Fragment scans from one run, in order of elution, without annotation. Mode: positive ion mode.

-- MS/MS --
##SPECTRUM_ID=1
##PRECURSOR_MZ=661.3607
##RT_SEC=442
661.3561|1000 659.4672|24 644.4769|25 581.4724|25 542.3989|34
541.4033|110 501.3225|31 491.3239|25 474.2769|38 472.2864|29
461.3382|28 455.3581|26 452.3522|25 443.3227|31 439.3874|32
437.3776|24 435.2248|41 411.3237|27 379.2549|24 371.2250|31
362.1709|31 348.1710|29 319.1852|36 313.2793|55 311.3009|65
302.1823|24 261.2295|34 200.0952|38

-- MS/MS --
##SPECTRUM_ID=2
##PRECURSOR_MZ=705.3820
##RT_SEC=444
705.3820|1000 703.4741|28 703.4393|42 703.2438|27 664.0819|25
586.4537|38 585.4330|77 519.3471|27 463.2701|31 409.3555|23
405.2847|28 337.2628|26 328.2829|24 327.1834|29 325.1318|27
309.1895|42 289.1842|25 285.2149|24 279.1926|23 267.1654|33
265.1763|36 247.1519|29 231.2170|23 133.0979|24 133.0779|27
117.0903|24 115.0709|29 89.0537|31

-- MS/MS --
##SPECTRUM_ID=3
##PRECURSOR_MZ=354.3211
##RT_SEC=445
354.3177|802 352.1895|63 338.2776|81 337.3178|47 333.3010|146
332.3108|185 331.3013|1000 325.1981|45 314.2941|124 313.2891|335
297.2884|67 295.2805|65 263.2453|56 252.1769|80 251.2845|68
235.0915|76 215.1522|53 181.1143|58 175.1161|75 150.1312|62
147.0806|70 131.0905|251 127.0960|80 117.0670|127 113.0725|47
100.0591|62 99.0614|115 89.0471|94

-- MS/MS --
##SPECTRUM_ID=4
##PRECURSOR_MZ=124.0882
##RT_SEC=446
124.0864|1000 108.0815|57

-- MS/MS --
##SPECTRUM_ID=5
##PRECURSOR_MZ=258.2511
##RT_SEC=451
258.2506|1000 254.8424|92 240.1928|71 218.1365|119 216.1978|105
201.1777|82 135.1082|48 115.0755|109 103.0799|123 97.0964|128
95.0867|132 89.0592|393

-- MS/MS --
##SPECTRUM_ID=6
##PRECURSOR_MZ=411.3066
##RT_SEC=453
393.3499|515 377.3252|824 359.2384|941 358.1611|765 351.2797|632
324.1522|750 324.1117|500 323.1054|1000 275.1457|485 252.1783|176
183.0615|853 173.0832|544 167.1034|721

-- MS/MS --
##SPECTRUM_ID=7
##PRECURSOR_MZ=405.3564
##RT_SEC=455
403.3124|38 403.2739|137 385.3170|83 384.2250|126 360.1693|126
339.3124|48 299.3047|86 251.0459|118 228.1657|139 211.2541|123
199.0364|110 196.1286|94 195.1234|1000 183.0186|99 177.1112|276
172.1499|107 167.1426|121 165.0242|174 161.1008|201 133.0829|38
117.0906|121 101.0628|134 99.1193|145 97.0989|113 90.0598|214

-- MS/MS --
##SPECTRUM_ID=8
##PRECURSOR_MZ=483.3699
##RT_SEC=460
483.3745|1000 481.7968|86 481.3541|272 481.3079|129 481.2278|80
480.9099|60 465.3511|47 459.1685|55 442.2310|65 430.3302|80
425.1954|41 421.0738|64 411.2934|46 369.1998|55 335.2572|41
330.3070|60 305.2315|72 237.1145|73 237.0766|46 158.0734|78
128.1148|98 97.1004|57

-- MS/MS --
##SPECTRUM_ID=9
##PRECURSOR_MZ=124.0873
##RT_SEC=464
124.0876|1000 95.0630|8

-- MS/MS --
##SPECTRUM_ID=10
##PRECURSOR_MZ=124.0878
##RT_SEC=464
124.0870|1000 84.0430|38

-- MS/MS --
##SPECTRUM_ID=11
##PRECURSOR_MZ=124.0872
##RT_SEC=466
124.0865|1000 97.0736|37

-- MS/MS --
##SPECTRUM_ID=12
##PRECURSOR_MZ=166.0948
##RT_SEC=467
166.0965|1000 124.0849|179 121.0750|79 109.0011|141

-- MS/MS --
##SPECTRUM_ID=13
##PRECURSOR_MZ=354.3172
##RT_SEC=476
354.3189|845 349.3164|102 335.3155|20 333.3070|94 332.3068|244
331.3033|1000 329.2904|37 314.3090|21 313.2939|221 312.3337|26
298.1373|27 296.1086|32 267.2204|22 253.1281|20 249.2130|22
229.1937|25 201.1703|26 191.1505|32 149.0983|45 147.0884|29
136.0861|31 131.0873|83 117.0732|55 101.0395|27 99.0634|73
95.0169|60

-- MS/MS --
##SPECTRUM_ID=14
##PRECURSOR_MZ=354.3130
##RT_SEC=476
354.3143|1000 349.3117|117 332.3048|362 331.3029|982 314.2983|110
313.2925|112 311.1812|54 295.1712|49 274.2266|44 251.2752|67
240.1725|47 230.1292|44 225.2018|52 223.2437|41 223.0959|43
219.1815|52 190.1722|58 163.1122|58 155.1794|43 147.0822|77
131.0887|40 117.0782|100 113.0793|41 111.0585|43 101.0590|47
99.0603|142 97.0451|70 75.0234|54

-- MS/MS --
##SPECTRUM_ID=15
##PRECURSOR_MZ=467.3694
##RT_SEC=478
467.3732|1000 465.2778|292 465.2169|455 451.3094|133 424.3439|235
423.3297|345 407.3531|144 383.2044|170 309.2552|133 263.2374|163
239.0844|151 199.1543|258 177.0903|125 169.0470|167 115.1122|224

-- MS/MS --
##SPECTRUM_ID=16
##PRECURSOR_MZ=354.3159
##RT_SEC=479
354.3182|976 351.3047|43 349.3127|146 332.3065|316 331.3017|1000
329.2786|48 313.2891|119 299.1938|46 295.2723|47 289.2541|53
284.3009|58 267.1198|49 261.2243|60 255.0467|54 251.2727|69
222.0568|57 149.0941|58 131.0890|138 121.0707|58 120.0518|70
118.0725|39 117.0770|52 107.0503|60 99.0637|96 95.0142|67
90.0900|52 85.0494|80 75.0272|66

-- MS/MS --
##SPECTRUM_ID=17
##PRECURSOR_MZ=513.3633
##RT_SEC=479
511.3968|146 511.3796|108 499.3535|120 447.3177|103 429.2744|120
371.2421|108 313.1949|161 310.1570|110 297.2123|153 289.2404|97
255.1605|122 250.2121|128 245.1813|86 245.1418|86 231.1952|372
195.1188|86 191.1625|86 187.1503|110 185.1386|100 185.0320|88
175.1333|195 174.1569|257 173.1528|1000 133.1031|113 117.0900|195
115.1095|380 115.0775|95 85.0640|119

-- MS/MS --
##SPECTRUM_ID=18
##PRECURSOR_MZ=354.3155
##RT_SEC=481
354.3168|976 350.3263|67 349.3094|88 333.3110|57 332.3019|205
331.3021|1000 315.3041|37 313.2937|306 313.1723|26 312.2917|41
262.2230|33 243.2189|34 230.1376|28 183.1528|26 175.1479|41
149.1036|30 147.0820|30 132.0930|30 131.0888|34 128.0948|29
121.0661|42 117.0716|43 111.1212|37 107.0494|32 99.0646|45
95.0193|64 81.0010|40 77.0027|35

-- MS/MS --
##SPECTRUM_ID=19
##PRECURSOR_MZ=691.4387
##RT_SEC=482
691.4380|1000 689.4865|113 688.4465|29 673.5181|42 631.3990|46
619.4219|46 617.4043|30 505.3398|76 503.3378|30 483.3646|33
436.2031|41 435.1980|52 416.2202|44 415.2450|29 388.2228|28
289.2142|33 271.1965|45 264.1997|31 249.1214|33 241.1515|44
228.1266|31 212.0992|29 209.0761|116 181.0551|33 171.0967|30
167.0996|45 147.0757|45 117.0961|37

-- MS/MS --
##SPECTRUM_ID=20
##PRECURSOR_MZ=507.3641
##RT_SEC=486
507.3641|1000 505.4032|40 504.3742|65 466.0633|74 457.3238|37
446.3087|47 425.3215|70 383.1633|53 375.6885|28 336.2397|46
302.9939|22 291.1902|53 272.1471|74 252.1596|76 251.1240|64
237.1106|72 231.1943|45 228.2819|23 217.1470|59 203.1756|49
201.1609|62 199.1355|50 197.0734|65 191.1032|56 177.1129|67
171.1011|49 137.0496|58 103.0471|85

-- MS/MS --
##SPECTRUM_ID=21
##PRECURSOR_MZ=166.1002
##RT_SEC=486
166.0973|1000 125.0887|79 124.1458|40 124.0844|315 92.0354|64

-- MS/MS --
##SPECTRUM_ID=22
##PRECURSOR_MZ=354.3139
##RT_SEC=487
354.3161|959 349.3130|144 339.1804|49 333.2959|124 332.3022|249
331.3027|1000 331.2012|30 329.2834|38 313.2914|207 253.2830|28
251.2755|37 213.1049|45 206.1579|47 178.1418|31 175.1436|35
149.1010|69 147.0810|34 131.0895|59 129.0702|34 122.0709|34
117.0721|163 113.0750|33 111.0610|38 107.0571|45 99.0642|55
97.0430|28 95.0113|36 79.0221|34

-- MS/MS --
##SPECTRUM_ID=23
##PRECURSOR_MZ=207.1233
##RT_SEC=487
207.1212|1000 166.1111|253 165.1120|877 148.0853|253 124.0800|292
83.0598|285

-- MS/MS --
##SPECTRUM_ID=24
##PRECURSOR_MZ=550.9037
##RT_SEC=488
549.3796|223 543.3754|155 542.3992|150 541.4135|111 540.9067|106
347.2914|142 329.1634|92 307.2360|95 295.6846|88 272.1934|125
243.1776|240 233.1774|95 231.1945|400 214.1539|258 191.1580|106
177.1114|202 175.1293|97 174.1582|314 173.1519|1000 169.0342|103
133.0858|252 117.0896|280 115.1117|964 115.0775|155

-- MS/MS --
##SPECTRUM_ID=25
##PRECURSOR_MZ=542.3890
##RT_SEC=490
445.3094|85 429.2899|122 371.2421|101 369.2598|176 365.2895|78
309.2215|57 308.2681|66 307.2465|98 291.2147|144 289.2403|161
267.2163|69 249.2049|177 233.1770|222 232.1909|59 231.1933|207
214.1526|116 193.1656|55 191.1618|110 185.1339|139 175.1323|268
174.1554|150 173.1523|1000 117.0907|240 116.1122|107 115.1112|529
115.0724|62 101.0968|78 81.0321|245

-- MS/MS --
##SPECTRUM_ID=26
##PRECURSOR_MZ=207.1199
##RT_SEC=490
207.1236|1000 166.0968|121 165.1111|838 150.0690|124 125.0921|207

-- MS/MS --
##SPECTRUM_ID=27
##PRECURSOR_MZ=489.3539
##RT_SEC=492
489.3524|899 487.3582|300 487.2738|92 409.2601|213 348.1638|118
347.2263|147 344.3284|144 284.9661|104 239.2322|179 235.1326|170
234.1210|349 233.1108|1000 199.1386|161 195.0965|130 121.0992|138
100.0474|176

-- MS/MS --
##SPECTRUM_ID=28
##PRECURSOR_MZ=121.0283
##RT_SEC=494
121.0273|1000

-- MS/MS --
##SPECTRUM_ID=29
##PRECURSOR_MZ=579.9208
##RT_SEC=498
579.9229|350 571.9125|111 571.4071|216 543.3945|92 487.3187|103
485.3494|125 429.2834|98 389.2490|155 372.2463|90 311.2218|133
301.2230|137 289.2389|136 272.1945|169 243.1750|180 233.1716|265
231.1943|414 214.1524|318 175.1303|134 174.1565|229 173.1525|939
159.1343|137 117.0909|339 115.1117|1000 101.0943|171 98.1064|89
81.0314|153

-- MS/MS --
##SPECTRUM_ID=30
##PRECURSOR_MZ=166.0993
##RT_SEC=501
166.0968|1000 126.1596|30 125.0666|62 124.0867|244

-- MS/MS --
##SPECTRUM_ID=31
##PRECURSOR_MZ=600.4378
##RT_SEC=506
600.4425|68 543.3975|109 503.3542|81 429.2809|142 387.2745|66
371.2404|110 369.2589|117 313.2034|68 311.2142|95 307.2404|81
301.2131|79 289.2376|157 251.1823|78 249.1984|74 243.1802|82
233.1760|188 232.1987|106 231.1915|269 191.1541|70 175.1297|108
174.1557|144 173.1537|1000 169.0305|66 118.0957|69 117.0907|453
115.1114|503 115.0758|70 81.0315|225

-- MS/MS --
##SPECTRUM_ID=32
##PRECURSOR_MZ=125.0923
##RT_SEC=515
108.0769|1000 98.0929|857

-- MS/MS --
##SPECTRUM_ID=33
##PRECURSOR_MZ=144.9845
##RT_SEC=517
144.9807|1000 131.9639|171 129.0305|182 122.9660|68 121.9650|704
104.0446|296 102.0744|66 86.0957|80 85.0611|79 85.0417|179

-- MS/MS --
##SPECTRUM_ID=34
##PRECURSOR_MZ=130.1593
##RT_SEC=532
130.1613|1000 86.0419|89 85.0450|148

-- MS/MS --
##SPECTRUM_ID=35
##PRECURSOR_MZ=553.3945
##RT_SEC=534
553.3922|1000 551.6238|88 551.3689|48 550.6278|149 550.4358|31
516.4808|75 511.2756|102 467.2555|44 455.2299|51 451.2278|57
372.1034|32 363.2166|30 341.2439|42 329.1591|49 313.1810|529
299.1530|38 296.3457|39 265.0934|37 262.2574|87 250.2522|43
213.1101|52 196.1022|35 179.1680|42 166.0929|42 157.1049|53
147.0670|45 142.9388|165 101.0542|46

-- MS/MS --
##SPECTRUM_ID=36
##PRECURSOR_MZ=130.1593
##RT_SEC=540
130.1596|1000 130.0963|71 129.0970|112 129.0525|71

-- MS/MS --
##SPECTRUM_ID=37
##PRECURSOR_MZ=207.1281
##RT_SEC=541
207.1247|1000 189.1590|50 166.0990|277 165.1136|429 164.1196|48
148.0801|89 147.1407|26 124.0915|73 80.9448|29

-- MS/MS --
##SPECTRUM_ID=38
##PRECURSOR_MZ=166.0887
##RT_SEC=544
124.0867|1000 120.0779|82 97.0755|122 83.0595|55

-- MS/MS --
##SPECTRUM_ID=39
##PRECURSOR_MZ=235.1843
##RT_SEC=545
198.1854|305 194.0817|195 191.1739|293 191.0122|322 169.0397|368
86.0953|1000

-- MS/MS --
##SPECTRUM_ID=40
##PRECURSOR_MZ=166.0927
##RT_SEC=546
149.0518|81 148.0762|136 127.0603|174 125.0779|300 124.0873|1000
97.0015|149 84.0425|308

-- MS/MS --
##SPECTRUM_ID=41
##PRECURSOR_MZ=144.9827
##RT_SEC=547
144.9806|878 121.9662|1000 104.0451|500 103.9543|69 103.0558|73

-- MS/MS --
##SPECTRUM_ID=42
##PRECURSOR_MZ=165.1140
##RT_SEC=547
165.1119|1000 148.0882|99 125.0726|330 124.0883|622 122.0870|74
120.0781|95 83.0579|97

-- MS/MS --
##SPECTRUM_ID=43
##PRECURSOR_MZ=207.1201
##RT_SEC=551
207.1239|1000 166.1114|366 165.1150|799 148.0935|123 124.0881|109
119.0835|73 104.0456|94 80.9480|54

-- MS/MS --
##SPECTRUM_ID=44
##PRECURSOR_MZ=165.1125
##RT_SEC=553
165.1117|1000 125.0769|96 124.1452|24 124.0861|816 123.0882|101
81.0423|56

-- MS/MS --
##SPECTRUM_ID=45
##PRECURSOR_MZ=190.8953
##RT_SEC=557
148.0036|649 130.0210|419 107.0598|176 104.0114|1000 84.0407|690

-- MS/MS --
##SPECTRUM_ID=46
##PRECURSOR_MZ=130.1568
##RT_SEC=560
130.1584|1000 87.0924|130 85.0377|61

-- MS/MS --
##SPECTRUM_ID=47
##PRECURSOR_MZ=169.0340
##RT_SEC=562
169.0338|1000 153.0086|144 152.0079|139 127.1256|27 125.0767|65
99.0409|104

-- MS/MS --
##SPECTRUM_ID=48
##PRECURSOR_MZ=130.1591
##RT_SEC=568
130.1598|1000 102.0604|66

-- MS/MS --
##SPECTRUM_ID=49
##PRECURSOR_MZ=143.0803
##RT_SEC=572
143.0798|1000 121.9667|269 101.0693|379 85.0369|253

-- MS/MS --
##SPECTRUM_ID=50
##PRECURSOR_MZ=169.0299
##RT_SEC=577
152.0070|778 151.0131|1000 126.0688|556 110.0748|96

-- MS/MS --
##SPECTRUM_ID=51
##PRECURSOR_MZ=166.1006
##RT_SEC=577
166.0972|1000 151.0109|16 148.0801|18 125.0845|34 124.0872|226
107.0492|19 83.0649|25

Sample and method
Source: Homo sapiens
Mass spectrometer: maXis
Preparation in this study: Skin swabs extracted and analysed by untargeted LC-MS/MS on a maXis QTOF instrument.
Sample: material: skin swab; clinical group: psoriasis
Study: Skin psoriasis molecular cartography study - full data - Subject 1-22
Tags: Skin, Psoriasis
